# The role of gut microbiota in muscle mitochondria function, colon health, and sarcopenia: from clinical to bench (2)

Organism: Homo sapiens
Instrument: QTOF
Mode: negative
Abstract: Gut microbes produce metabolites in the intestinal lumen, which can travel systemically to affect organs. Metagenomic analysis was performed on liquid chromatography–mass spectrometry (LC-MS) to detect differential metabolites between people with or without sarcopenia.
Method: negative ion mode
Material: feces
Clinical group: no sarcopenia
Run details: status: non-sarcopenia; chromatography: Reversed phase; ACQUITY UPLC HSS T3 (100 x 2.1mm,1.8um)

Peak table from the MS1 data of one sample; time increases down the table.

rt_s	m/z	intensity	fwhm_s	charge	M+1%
247	259.049	4.5e2	3	-	-
247	855.407	6.4e2	2	-	-
247	872.892	5.4e2	2	-	-
247	823.909	5.1e2	2	-	-
248	319.130	9.5e2	4	-	-
248	841.897	8.9e2	2	2	77
248	549.232	5.1e2	3	-	-
248	259.144	1.2e3	3	-	-
248	303.135	1.1e3	4	-	-
248	319.128	9.6e2	4	-	-
248	705.232	6.3e2	3	-	-
248	222.831	5.9e2	12	-	-
248	371.137	5.0e2	4	-	-
249	187.861	4.5e2	18	-	-
249	431.174	3.7e2	2	-	-
249	229.108	4.2e2	2	-	-
249	168.888	4.2e2	18	-	-
250	367.212	4.1e2	2	-	-
250	145.862	3.4e2	5	-	-
250	113.098	3.3e2	3	-	-
250	184.882	3.1e2	4	-	-
250	141.092	2.5e2	4	-	-
250	291.127	6.1e2	3	-	-
250	271.155	3.3e2	9	-	-
251	235.025	6.4e2	3	-	-
251	195.029	5.4e2	5	-	-
251	170.884	4.5e2	29	-	-
251	119.947	3.6e2	7	-	-
251	201.025	2.8e2	5	-	-
251	257.139	4.5e2	2	-	-
252	305.150	8.6e2	3	-	-
252	429.943	4.7e2	2	-	-
252	359.206	3.6e2	5	-	-
252	311.015	2.6e2	2	-	-
252	221.118	1.3e3	3	-	-
252	389.972	9.6e2	3	-	-
252	483.258	5.7e2	11	-	-
253	245.139	7.8e2	4	-	-
253	391.969	6.9e2	3	-	-
253	299.128	6.9e2	4	-	-
